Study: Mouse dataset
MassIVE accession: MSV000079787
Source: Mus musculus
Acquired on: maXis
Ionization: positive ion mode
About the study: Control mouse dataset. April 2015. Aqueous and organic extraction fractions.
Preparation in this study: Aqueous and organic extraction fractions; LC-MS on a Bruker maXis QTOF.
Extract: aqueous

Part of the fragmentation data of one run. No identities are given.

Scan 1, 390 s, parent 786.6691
|Ion m/z|int|
|:-:|:-:|
|110.0710|30|
|120.0794|15|
|129.1013|100|
|130.0635|12|
|130.1035|11|
|136.0743|29|
|137.0762|11|
|141.1032|10|
|146.0613|10|
|155.0812|12|
|159.0873|26|
|167.0844|10|
|169.0964|17|
|169.1304|10|
|173.0900|10|
|183.1489|13|
|185.1259|10|
|187.0719|13|
|212.0992|10|
|215.1378|23|
|226.1147|16|
|228.1315|10|
|229.1170|9|
|231.1195|12|
|237.1195|11|
|240.1317|20|
|243.1343|10|
|244.1308|11|

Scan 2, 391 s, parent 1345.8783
|Ion m/z|int|
|:-:|:-:|
|110.0685|29|
|120.0792|40|
|121.0873|25|
|129.1016|100|
|136.0744|35|
|183.0755|30|
|191.1219|24|
|215.1380|27|
|274.1003|21|
|338.1532|22|
|529.2415|24|
|639.4884|20|
|678.2633|22|
|694.3577|28|
|694.4106|21|
|696.1371|21|
|761.3494|27|
|788.1266|20|
|845.4081|22|
|888.4292|22|
|903.1736|20|
|981.9839|20|
|1082.6478|22|
|1137.2059|20|
|1275.6023|21|
|1310.2089|21|
|1328.6796|25|
|1341.8208|26|

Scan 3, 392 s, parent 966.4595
|Ion m/z|int|
|:-:|:-:|
|110.0697|34|
|120.0786|18|
|129.1014|100|
|130.0654|17|
|136.0750|42|
|155.1174|14|
|159.0897|37|
|169.0970|26|
|183.0759|13|
|197.1329|13|
|200.1355|16|
|201.0886|22|
|201.1205|17|
|215.1383|42|
|216.1342|21|
|226.1156|15|
|240.0944|15|
|240.1335|15|
|243.1313|16|
|245.0786|14|
|254.1113|17|
|270.1494|13|
|270.1811|16|
|274.1006|23|
|387.1476|19|
|454.2344|14|
|500.2347|15|
|932.4025|13|

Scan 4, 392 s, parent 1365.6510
|Ion m/z|int|
|:-:|:-:|
|103.0514|21|
|110.0702|29|
|120.0788|100|
|121.0852|21|
|129.1015|83|
|136.0743|55|
|226.1515|22|
|235.1072|23|
|334.1368|33|
|1250.1407|22|
|1355.1741|22|
|1355.9340|36|
|1358.1630|26|
|1358.9705|23|
|1359.0913|25|
|1359.4202|22|
|1359.8534|25|
|1360.3671|25|
|1360.5742|22|
|1360.6792|30|
|1360.8125|21|
|1360.9106|23|
|1361.5751|20|
|1361.6742|20|
|1362.5885|23|
|1363.0780|30|
|1363.6777|27|
|1363.7473|24|

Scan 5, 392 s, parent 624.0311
|Ion m/z|int|
|:-:|:-:|
|477.9872|6|
|540.0036|12|
|622.0275|100|

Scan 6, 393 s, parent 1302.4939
|Ion m/z|int|
|:-:|:-:|
|101.0686|15|
|103.0521|10|
|110.0703|18|
|120.0797|100|
|121.0843|11|
|129.1010|42|
|136.0748|33|
|159.0788|10|
|165.1020|13|
|173.1268|12|
|183.1467|15|
|185.1276|11|
|201.0856|20|
|201.1238|13|
|203.1346|10|
|211.1416|18|
|219.1469|14|
|221.1301|10|
|226.1185|20|
|226.1553|25|
|235.1077|9|
|266.1584|12|
|276.1320|13|
|310.2091|10|
|334.1378|16|
|788.4169|12|
|1299.6627|9|
|1300.6011|10|

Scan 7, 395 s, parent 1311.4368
|Ion m/z|int|
|:-:|:-:|
|101.0715|22|
|103.0522|19|
|110.0695|22|
|120.0794|100|
|121.0821|18|
|129.1000|97|
|136.0735|15|
|183.1101|17|
|183.1444|24|
|187.1063|18|
|201.0852|18|
|231.1195|20|
|242.1892|15|
|254.1161|17|
|266.1611|24|
|439.2560|18|
|471.2475|16|
|546.6906|16|
|694.3469|16|
|845.4268|16|
|1292.6045|19|
|1295.2534|20|
|1297.0088|19|
|1302.5476|19|
|1306.9156|18|
|1307.2422|18|
|1308.7399|17|
|1309.3591|15|

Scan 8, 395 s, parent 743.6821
|Ion m/z|int|
|:-:|:-:|
|102.0530|11|
|110.0687|28|
|120.0802|22|
|121.0829|10|
|129.1010|100|
|130.0665|12|
|136.0766|10|
|141.1007|11|
|157.1290|12|
|173.0891|11|
|173.1293|11|
|183.1476|12|
|185.1628|12|
|195.1145|10|
|200.1357|13|
|201.0859|14|
|201.1237|16|
|213.0857|10|
|215.1399|21|
|228.1353|10|
|240.1290|11|
|244.1289|16|
|245.0703|15|
|259.0901|11|
|332.1136|10|
|459.2235|10|
|537.2506|10|
|668.3022|10|

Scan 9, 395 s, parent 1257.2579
|Ion m/z|int|
|:-:|:-:|
|91.0521|16|
|103.0549|21|
|110.0685|22|
|115.0840|19|
|120.0791|100|
|129.0993|61|
|136.0753|51|
|157.1327|17|
|169.1317|18|
|183.1467|22|
|201.1224|37|
|215.1394|34|
|219.1490|18|
|226.1139|23|
|226.1551|22|
|240.1303|23|
|266.1522|16|
|276.1349|18|
|314.1525|16|
|335.1369|16|
|436.7316|20|
|687.0968|19|
|735.4547|17|
|961.9001|16|
|1108.9739|17|
|1113.0868|15|
|1141.5726|18|
|1249.7897|16|

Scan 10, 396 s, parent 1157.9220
|Ion m/z|int|
|:-:|:-:|
|103.0524|13|
|120.0794|100|
|121.0839|13|
|129.1002|56|
|132.0789|14|
|136.0766|33|
|159.0692|12|
|175.0853|14|
|183.1472|29|
|185.1261|18|
|189.0815|11|
|201.0870|18|
|226.1539|23|
|258.1078|14|
|266.1626|14|
|281.1643|11|
|300.1556|22|
|325.1806|13|
|334.1365|25|
|355.1909|13|
|388.1969|12|
|524.2394|14|
|555.6854|11|
|877.4478|12|
|1071.4076|15|
|1097.2148|12|
|1115.9573|12|
|1134.6573|13|

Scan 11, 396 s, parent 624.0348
|Ion m/z|int|
|:-:|:-:|
|477.9884|5|
|540.0044|14|
|622.0280|100|

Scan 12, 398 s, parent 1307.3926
|Ion m/z|int|
|:-:|:-:|
|110.0707|23|
|120.0802|100|
|129.1013|51|
|136.0743|34|
|183.1475|27|
|201.0858|15|
|211.1415|22|
|226.1171|22|
|226.1526|14|
|244.0907|14|
|263.1007|13|
|334.1399|16|
|335.1381|12|
|375.1949|16|
|382.7304|13|
|387.2034|13|
|523.8705|14|
|530.4693|25|
|654.3198|14|
|687.3609|15|
|1290.8308|12|
|1300.8804|12|
|1301.7511|20|
|1301.8528|13|
|1302.3220|14|
|1302.4167|15|
|1302.4669|25|
|1303.4946|14|

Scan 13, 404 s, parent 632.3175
|Ion m/z|int|
|:-:|:-:|
|109.1025|20|
|110.0685|16|
|110.1025|12|
|111.0932|13|
|130.0612|11|
|136.0744|15|
|139.1130|11|
|147.1172|11|
|155.1062|100|
|156.1104|23|
|162.0195|15|
|173.1168|18|
|175.1078|14|
|179.0459|45|
|181.1193|13|
|187.1322|27|
|193.1213|78|
|194.1255|16|
|195.1259|12|
|225.1448|44|
|226.1517|20|
|233.0602|14|
|251.1531|11|
|275.1980|19|
|293.2120|25|
|307.2230|42|
|308.0928|28|
|310.1006|11|

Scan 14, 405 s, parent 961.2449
|Ion m/z|int|
|:-:|:-:|
|110.0696|27|
|120.0799|25|
|129.1008|100|
|136.0741|71|
|141.1029|32|
|143.1156|27|
|145.0596|27|
|159.0906|50|
|169.0981|34|
|169.1313|25|
|171.1118|25|
|186.1227|40|
|199.1061|28|
|201.1247|37|
|229.1172|46|
|237.1240|29|
|312.1451|29|
|316.1649|35|
|359.1165|31|
|373.1850|29|
|387.1506|26|
|405.1766|26|
|430.2063|29|
|525.2597|30|
|639.2941|31|
|667.3289|25|
|747.9216|28|
|943.5370|25|

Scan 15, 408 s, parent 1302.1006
|Ion m/z|int|
|:-:|:-:|
|110.0689|42|
|120.0803|100|
|129.1002|54|
|136.0751|55|
|183.1497|19|
|185.1286|27|
|211.1441|22|
|226.1158|21|
|237.1371|32|
|290.1454|22|
|334.1387|33|
|335.1386|24|
|354.2111|22|
|555.4913|31|
|626.2997|23|
|648.2764|20|
|651.8283|22|
|787.4126|20|
|828.5882|22|
|905.1138|31|
|967.9908|20|
|1069.4747|24|
|1136.1942|21|
|1183.5223|22|
|1216.9414|20|
|1272.4783|29|
|1298.6788|20|
|1300.4172|20|

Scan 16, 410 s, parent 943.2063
|Ion m/z|int|
|:-:|:-:|
|103.0545|35|
|104.0519|24|
|110.0687|61|
|120.0792|21|
|129.1012|100|
|136.0745|44|
|159.0919|26|
|169.0974|40|
|169.1325|22|
|173.1266|20|
|186.1219|23|
|197.1335|20|
|201.0780|25|
|201.1232|33|
|228.1338|20|
|240.1324|21|
|254.1161|20|
|300.1615|22|
|301.1269|21|
|304.0960|22|
|312.0953|20|
|316.1642|26|
|326.1612|21|
|343.2205|21|
|473.6728|20|
|756.3951|20|
|787.1136|19|
|812.1597|21|

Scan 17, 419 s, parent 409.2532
|Ion m/z|int|
|:-:|:-:|
|130.9995|11|
|148.0045|13|
|156.0296|11|
|161.9619|11|
|187.1055|12|
|188.9147|12|
|189.8981|11|
|203.1346|13|
|203.8529|13|
|210.0600|16|
|210.9667|11|
|214.8960|13|
|222.9168|11|
|231.0059|11|
|234.9062|13|
|268.9787|12|
|291.9619|12|
|293.0787|11|
|297.9709|12|
|323.0479|14|
|323.2180|19|
|341.2325|15|
|363.8826|13|
|365.2354|18|
|375.1414|11|
|379.1804|11|
|385.9575|11|
|409.2531|100|

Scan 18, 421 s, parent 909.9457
|Ion m/z|int|
|:-:|:-:|
|102.0506|17|
|110.0699|22|
|120.0808|27|
|129.1010|100|
|143.1223|20|
|147.0754|13|
|159.0924|29|
|169.0933|38|
|193.1006|13|
|198.1325|13|
|208.1086|13|
|211.1431|17|
|213.0907|17|
|214.1585|15|
|215.1429|13|
|223.1159|14|
|240.1410|16|
|244.1326|14|
|254.1155|20|
|259.0917|13|
|270.1833|25|
|339.1983|16|
|377.1502|16|
|409.2093|14|
|492.2758|13|
|657.1219|17|
|786.4327|13|
|832.3600|14|

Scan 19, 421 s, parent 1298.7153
|Ion m/z|int|
|:-:|:-:|
|110.0705|24|
|120.0792|100|
|129.1012|66|
|136.0743|28|
|147.1143|24|
|201.0844|30|
|203.1327|25|
|229.0805|58|
|242.1075|24|
|244.0920|82|
|246.1057|45|
|273.1179|31|
|276.1392|22|
|334.1455|25|
|357.1368|70|
|377.1783|22|
|426.1249|24|
|470.2267|44|
|512.3336|28|
|523.8685|24|
|622.0080|31|
|694.3911|23|
|735.3651|24|
|1015.2289|25|
|1086.5162|22|
|1109.8965|26|
|1173.5471|22|
|1257.9518|22|

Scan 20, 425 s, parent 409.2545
|Ion m/z|int|
|:-:|:-:|
|117.0718|8|
|119.0505|10|
|137.9998|10|
|173.0520|8|
|180.0756|8|
|183.0658|10|
|228.9596|8|
|250.9600|8|
|271.9243|10|
|272.1476|8|
|297.1435|8|
|297.2087|9|
|299.1360|8|
|305.9840|8|
|306.8759|9|
|314.8305|9|
|315.2685|8|
|316.1066|8|
|323.2145|15|
|333.2576|8|
|335.2151|9|
|337.9572|9|
|338.0524|10|
|359.2561|14|
|366.2021|14|
|407.2152|12|
|407.2419|12|
|409.2548|100|

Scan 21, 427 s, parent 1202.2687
|Ion m/z|int|
|:-:|:-:|
|110.0723|31|
|120.0792|100|
|129.1035|27|
|130.0636|24|
|136.0736|28|
|138.0568|35|
|173.0928|23|
|191.1194|24|
|199.1068|35|
|204.0864|29|
|215.1375|23|
|218.1458|23|
|226.0805|30|
|227.0612|26|
|229.0812|38|
|244.0924|69|
|245.0942|29|
|246.1047|33|
|247.0711|27|
|319.1983|23|
|328.1484|34|
|357.1424|64|
|357.1780|31|
|357.2581|25|
|470.2215|26|
|700.3297|26|
|1165.8679|31|
|1174.2910|27|

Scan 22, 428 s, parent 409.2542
|Ion m/z|int|
|:-:|:-:|
|106.9924|10|
|111.0780|11|
|167.0752|10|
|205.0028|11|
|210.9005|10|
|258.9460|10|
|261.8782|11|
|272.9683|10|
|274.9194|10|
|275.9169|10|
|282.0801|10|
|284.9721|10|
|290.0645|10|
|294.9660|10|
|298.1153|10|
|307.0262|10|
|314.8839|11|
|325.1048|10|
|330.0685|10|
|336.3643|12|
|341.2365|12|
|356.9349|12|
|359.2586|10|
|360.1796|10|
|363.1356|13|
|363.2055|17|
|407.2389|9|
|409.2557|100|

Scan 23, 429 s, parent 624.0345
|Ion m/z|int|
|:-:|:-:|
|393.9734|5|
|477.9874|5|
|540.0058|13|
|558.0147|4|
|622.0287|100|

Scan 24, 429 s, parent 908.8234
|Ion m/z|int|
|:-:|:-:|
|104.0528|50|
|110.0695|73|
|120.0791|73|
|129.0998|100|
|130.0597|38|
|136.0752|95|
|141.1037|43|
|157.0960|31|
|157.1341|40|
|159.0910|60|
|169.0938|32|
|199.1132|30|
|200.1388|41|
|201.1205|31|
|215.1366|35|
|244.0886|30|
|270.1776|30|
|274.1394|29|
|277.1548|36|
|277.1771|39|
|287.1466|29|
|298.1747|29|
|299.1302|30|
|302.1204|30|
|325.1880|29|
|430.2056|30|
|447.2565|32|
|622.3582|32|

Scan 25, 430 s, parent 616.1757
|Ion m/z|int|
|:-:|:-:|
|129.0526|2|
|149.1294|3|
|249.1537|2|
|250.9886|2|
|289.8948|3|
|325.1296|2|
|331.0344|2|
|373.1689|2|
|387.1773|2|
|433.8838|2|
|454.3839|2|
|467.2647|3|
|495.7042|2|
|497.1396|2|
|498.1527|4|
|510.0345|2|
|539.1505|2|
|543.1542|3|
|544.1529|3|
|551.8681|2|
|555.1605|3|
|556.1746|3|
|557.1615|32|
|558.1678|17|
|559.1741|4|
|601.1431|2|
|614.1770|6|
|616.1743|100|

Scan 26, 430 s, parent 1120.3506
|Ion m/z|int|
|:-:|:-:|
|101.0709|30|
|120.0781|80|
|129.1008|66|
|130.1060|30|
|136.0729|64|
|141.0635|29|
|168.0660|27|
|187.0741|52|
|187.1382|29|
|197.1305|39|
|204.0850|27|
|219.0823|30|
|226.0812|32|
|229.0834|42|
|235.1080|33|
|244.0940|100|
|295.1384|29|
|302.0986|39|
|357.1422|36|
|359.1186|32|
|359.1935|35|
|374.1582|43|
|387.1730|38|
|442.2381|29|
|474.1901|29|
|581.2768|32|
|610.2485|29|
|1042.4360|29|

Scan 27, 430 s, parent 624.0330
|Ion m/z|int|
|:-:|:-:|
|540.0053|12|
|622.0283|100|

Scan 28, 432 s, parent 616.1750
|Ion m/z|int|
|:-:|:-:|
|498.1382|7|
|555.1700|5|
|557.1622|52|
|558.1663|19|
|559.1606|3|
|614.1816|11|
|616.1750|100|

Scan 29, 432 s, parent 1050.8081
|Ion m/z|int|
|:-:|:-:|
|120.0791|94|
|129.1021|84|
|136.0756|100|
|138.0550|37|
|140.1146|32|
|159.0888|56|
|160.0953|40|
|168.0673|37|
|185.0924|35|
|186.0785|44|
|204.0864|41|
|227.1002|36|
|235.1052|39|
|236.1402|33|
|240.1326|39|
|242.1505|43|
|244.0950|46|
|284.1335|34|
|340.1430|37|
|394.2006|35|
|470.2268|36|
|612.2705|35|
|616.1768|40|
|686.2855|44|
|787.3642|35|
|803.4122|36|
|812.3472|38|
|1009.5490|38|

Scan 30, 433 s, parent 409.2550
|Ion m/z|int|
|:-:|:-:|
|130.9975|8|
|165.1231|8|
|167.0210|8|
|176.9301|9|
|196.9673|9|
|210.9552|8|
|212.9865|9|
|214.8669|9|
|235.9874|8|
|237.9236|10|
|262.9096|8|
|269.1127|8|
|269.1344|8|
|270.0963|8|
|277.9702|8|
|279.0330|9|
|285.9605|8|
|290.9088|9|
|296.9687|8|
|304.9128|8|
|306.2154|8|
|312.9618|8|
|315.3853|10|
|319.8687|9|
|321.9793|9|
|393.8961|8|
|407.2376|12|
|409.2538|100|

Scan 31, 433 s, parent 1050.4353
|Ion m/z|int|
|:-:|:-:|
|101.0686|33|
|110.0680|38|
|120.0795|100|
|126.0517|36|
|129.1017|94|
|130.0649|31|
|136.0748|100|
|138.0548|41|
|141.0630|32|
|155.0771|30|
|168.0679|36|
|187.0665|32|
|199.1064|33|
|204.0867|45|
|233.1608|42|
|242.1498|48|
|244.0944|69|
|272.1153|42|
|274.1065|39|
|302.1078|34|
|366.1453|38|
|401.2174|31|
|450.2352|29|
|470.2176|34|
|491.2749|36|
|511.2626|36|
|616.1743|42|
|893.0775|31|

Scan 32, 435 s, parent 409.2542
|Ion m/z|int|
|:-:|:-:|
|146.9451|7|
|148.1248|6|
|163.1215|7|
|164.9492|8|
|169.9634|7|
|184.0851|7|
|186.9504|11|
|187.0837|6|
|193.0403|6|
|209.9562|7|
|225.9553|7|
|229.0440|6|
|257.0619|7|
|260.9769|7|
|264.9757|6|
|270.1416|6|
|270.9148|6|
|287.1870|8|
|292.1933|6|
|323.2264|9|
|337.0944|8|
|341.2329|15|
|345.8175|6|
|352.3134|6|
|360.2321|6|
|360.9502|6|
|367.0977|6|
|409.2542|100|

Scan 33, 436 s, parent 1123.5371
|Ion m/z|int|
|:-:|:-:|
|120.0795|40|
|129.1031|100|
|130.0630|38|
|136.0737|67|
|138.0539|41|
|159.0900|32|
|159.1075|24|
|171.1130|29|
|181.0939|25|
|198.0833|29|
|204.0842|27|
|211.1433|35|
|213.0872|25|
|223.0176|31|
|235.1088|28|
|244.0928|84|
|246.1047|47|
|268.1677|27|
|326.1703|30|
|357.1343|38|
|493.2727|24|
|500.2385|28|
|574.3154|28|
|616.1789|35|
|737.3869|37|
|1024.5747|26|
|1034.5757|38|
|1044.8661|36|

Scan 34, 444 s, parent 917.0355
|Ion m/z|int|
|:-:|:-:|
|103.0501|33|
|110.0683|34|
|120.0798|91|
|129.1019|100|
|136.0746|90|
|138.0513|29|
|169.0975|31|
|201.1211|33|
|204.0845|33|
|212.1015|29|
|223.0193|69|
|230.1420|30|
|242.1500|34|
|243.1330|35|
|244.0921|33|
|254.1445|27|
|260.1909|29|
|266.1631|30|
|284.1979|41|
|315.1291|39|
|318.1720|30|
|326.1695|56|
|398.2820|39|
|426.2673|32|
|574.3184|28|
|737.3804|45|
|850.4633|44|
|860.3127|36|

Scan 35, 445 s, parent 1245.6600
|Ion m/z|int|
|:-:|:-:|
|110.0715|38|
|120.0802|71|
|136.0743|35|
|138.0532|59|
|159.0894|26|
|183.1486|54|
|184.0758|26|
|201.0679|30|
|204.0862|38|
|211.1426|47|
|244.0924|27|
|314.1149|56|
|326.1650|55|
|389.2101|31|
|407.1599|26|
|426.2719|30|
|427.2043|31|
|454.2260|42|
|574.3237|29|
|616.1633|38|
|737.3777|100|
|742.3417|25|
|835.4355|27|
|850.4559|29|
|851.4897|24|
|963.5569|26|
|964.5303|35|
|1034.5793|47|

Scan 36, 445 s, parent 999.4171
|Ion m/z|int|
|:-:|:-:|
|120.0799|75|
|129.0999|73|
|136.0759|100|
|138.0543|39|
|144.0661|32|
|159.0908|50|
|168.0655|47|
|171.1115|43|
|185.1277|35|
|186.0761|35|
|200.1023|35|
|201.1185|32|
|204.0848|36|
|240.1308|33|
|242.1469|52|
|244.0974|31|
|258.1060|32|
|286.1142|29|
|313.1877|35|
|314.1163|38|
|326.1737|81|
|366.1332|38|
|426.2404|32|
|600.2734|32|
|616.1808|31|
|737.3831|50|
|850.4457|46|
|959.9957|29|

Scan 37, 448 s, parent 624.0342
|Ion m/z|int|
|:-:|:-:|
|477.9885|6|
|540.0059|14|
|622.0283|100|

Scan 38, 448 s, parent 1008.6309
|Ion m/z|int|
|:-:|:-:|
|101.0700|42|
|110.0700|43|
|120.0801|90|
|129.0991|94|
|136.0740|95|
|138.0519|100|
|159.0905|38|
|168.0637|50|
|183.1473|71|
|186.1227|30|
|199.1811|34|
|204.0859|69|
|211.1435|37|
|214.1186|34|
|226.1172|35|
|230.1523|40|
|233.1633|43|
|244.0896|64|
|257.1363|43|
|277.1481|35|
|278.1120|31|
|290.0862|40|
|315.1295|34|
|324.1277|36|
|326.1717|38|
|737.3917|68|
|850.4328|42|
|850.4730|45|

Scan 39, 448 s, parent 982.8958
|Ion m/z|int|
|:-:|:-:|
|96.0433|30|
|110.0699|29|
|120.0804|38|
|126.0586|52|
|129.1020|94|
|136.0730|67|
|138.0555|100|
|144.0703|35|
|159.0907|59|
|168.0631|51|
|171.1136|41|
|183.1491|31|
|186.1212|43|
|197.1266|31|
|201.1222|36|
|204.0897|50|
|214.1543|40|
|217.1371|30|
|226.1172|35|
|230.1127|33|
|241.1369|33|
|247.1424|33|
|258.1501|33|
|261.1298|46|
|262.1172|44|
|342.1885|30|
|366.1372|54|
|841.4073|34|

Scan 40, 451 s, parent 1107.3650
|Ion m/z|int|
|:-:|:-:|
|101.0717|40|
|120.0796|94|
|129.1019|70|
|136.0740|100|
|138.0537|39|
|168.0676|32|
|171.1131|32|
|183.1466|45|
|186.0737|48|
|204.0887|73|
|211.1443|38|
|219.1188|34|
|244.0924|53|
|300.1831|38|
|314.1140|34|
|314.1484|35|
|315.1299|46|
|326.1686|64|
|366.1347|44|
|429.1750|33|
|454.2274|54|
|574.2554|35|
|628.2647|32|
|737.3779|53|
|851.4651|32|
|963.5380|57|
|983.5221|40|
|1034.5825|48|

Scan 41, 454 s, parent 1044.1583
|Ion m/z|int|
|:-:|:-:|
|110.0688|68|
|120.0795|96|
|129.1007|75|
|132.0811|31|
|136.0720|75|
|138.0538|100|
|141.1024|34|
|168.0625|58|
|173.0929|33|
|173.1248|44|
|183.1454|36|
|199.1827|47|
|201.1231|41|
|203.1008|30|
|204.0878|38|
|213.0877|33|
|217.1311|38|
|226.1216|31|
|230.1193|33|
|231.1163|31|
|245.1270|35|
|290.0848|44|
|366.1384|60|
|467.1660|33|
|553.3374|33|
|584.3193|34|
|829.8325|34|
|917.4969|34|

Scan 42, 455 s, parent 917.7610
|Ion m/z|int|
|:-:|:-:|
|110.0701|40|
|120.0792|86|
|129.1009|68|
|136.0752|100|
|138.0529|61|
|173.1290|46|
|183.1474|39|
|185.1259|29|
|187.1019|32|
|201.1222|30|
|204.0883|71|
|211.1431|33|
|217.0793|41|
|226.1167|42|
|231.0961|33|
|243.1364|42|
|244.0944|33|
|261.1271|37|
|270.1085|32|
|272.1609|37|
|427.1655|30|
|525.2909|31|
|541.3132|33|
|574.2905|36|
|737.3746|39|
|738.3806|43|
|808.4687|34|
|912.4163|33|

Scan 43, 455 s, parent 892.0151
|Ion m/z|int|
|:-:|:-:|
|102.0546|55|
|103.0536|29|
|120.0810|56|
|121.0909|31|
|129.1016|100|
|136.0734|59|
|138.0529|50|
|169.1354|32|
|171.1098|28|
|173.1257|32|
|185.1623|40|
|186.1251|56|
|187.0932|28|
|201.1207|31|
|216.0956|33|
|226.1166|42|
|230.1132|47|
|233.1312|32|
|249.1222|36|
|251.1105|30|
|259.0850|28|
|278.1510|29|
|285.1939|33|
|348.1837|28|
|400.2337|29|
|509.2441|32|
|601.3084|28|
|674.3031|38|

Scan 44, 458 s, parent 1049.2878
|Ion m/z|int|
|:-:|:-:|
|110.0694|34|
|120.0795|91|
|126.0570|32|
|129.1012|78|
|136.0733|54|
|138.0564|100|
|159.0894|30|
|201.0829|28|
|204.0853|92|
|213.1601|32|
|217.1343|28|
|226.1245|29|
|228.1334|30|
|261.1582|34|
|270.1004|41|
|285.1613|29|
|288.1434|28|
|290.0877|31|
|366.1395|33|
|450.2438|29|
|667.3004|32|
|744.3973|29|
|878.4352|38|
|888.4993|30|
|893.9644|31|
|894.4694|28|
|1016.0417|28|
|1023.5960|32|

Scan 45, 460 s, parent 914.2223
|Ion m/z|int|
|:-:|:-:|
|91.0561|27|
|110.0699|59|
|120.0798|100|
|129.1015|88|
|130.0628|27|
|136.0767|79|
|157.0969|30|
|159.0886|68|
|183.1491|59|
|184.1582|28|
|185.0916|26|
|186.0826|27|
|188.1055|26|
|199.1756|32|
|200.1382|27|
|201.1219|37|
|204.0896|30|
|228.1306|40|
|244.0986|38|
|274.0984|33|
|297.1898|33|
|310.1027|26|
|358.1579|27|
|560.8000|28|
|591.2614|27|
|679.2902|26|
|810.4324|33|
|850.4799|28|

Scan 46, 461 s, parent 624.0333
|Ion m/z|int|
|:-:|:-:|
|540.0053|12|
|558.0167|4|
|622.0292|100|

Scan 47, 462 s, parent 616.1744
|Ion m/z|int|
|:-:|:-:|
|115.0885|2|
|181.0573|2|
|197.0597|2|
|214.1034|2|
|215.9830|2|
|245.1303|3|
|290.9872|2|
|295.1130|2|
|352.9117|2|
|392.1801|3|
|426.3063|2|
|429.8723|2|
|444.9395|2|
|464.8504|2|
|486.0568|2|
|499.1441|3|
|502.2664|4|
|506.9069|2|
|530.7089|2|
|534.1531|2|
|536.2758|2|
|557.1626|32|
|558.1637|17|
|559.1721|6|
|580.8239|3|
|592.0436|2|
|614.1750|11|
|616.1754|100|

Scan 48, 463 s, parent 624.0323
|Ion m/z|int|
|:-:|:-:|
|393.9714|4|
|477.9895|5|
|540.0065|11|
|622.0286|100|

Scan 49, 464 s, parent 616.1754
|Ion m/z|int|
|:-:|:-:|
|112.0070|3|
|129.1028|3|
|173.1228|3|
|184.0771|4|
|202.0583|3|
|216.1028|3|
|228.9808|3|
|296.1360|3|
|333.0617|3|
|398.8411|3|
|402.8656|3|
|407.2757|3|
|411.1729|3|
|420.8705|3|
|438.0269|3|
|455.3688|3|
|485.1399|3|
|498.1523|6|
|523.9128|3|
|545.1562|4|
|555.2396|3|
|555.3193|3|
|556.1601|3|
|557.1613|50|
|558.1628|16|
|559.1624|10|
|614.1732|11|
|616.1749|100|

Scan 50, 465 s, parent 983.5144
|Ion m/z|int|
|:-:|:-:|
|110.0700|57|
|129.0993|100|
|136.0735|46|
|136.0917|28|
|138.0567|73|
|159.0888|45|
|167.1497|25|
|169.0618|25|
|186.1214|32|
|189.0854|25|
|226.1129|24|
|228.1349|31|
|230.1155|27|
|257.1331|29|
|258.1432|25|
|284.1040|25|
|315.1460|31|
|316.1528|30|
|324.1313|25|
|366.1407|31|
|401.2534|25|
|488.2045|26|
|488.2586|25|
|524.2090|31|
|614.3118|28|
|812.9401|27|
|908.2125|26|
|917.0085|24|

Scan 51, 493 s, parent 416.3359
|Ion m/z|int|
|:-:|:-:|
|102.0925|10|
|103.0494|10|
|119.0847|18|
|120.0878|11|
|144.1025|21|
|145.0546|20|
|156.9758|10|
|158.9946|12|
|171.1307|10|
|177.0175|10|
|184.0696|20|
|229.0441|11|
|229.1224|9|
|237.2212|11|
|267.0500|11|
|269.1846|17|
|282.2003|10|
|303.0842|9|
|313.2207|14|
|324.2798|10|
|339.9691|9|
|342.1965|11|
|350.9030|9|
|355.1134|10|
|358.2971|9|
|364.1107|12|
|374.2132|10|
|416.3339|100|
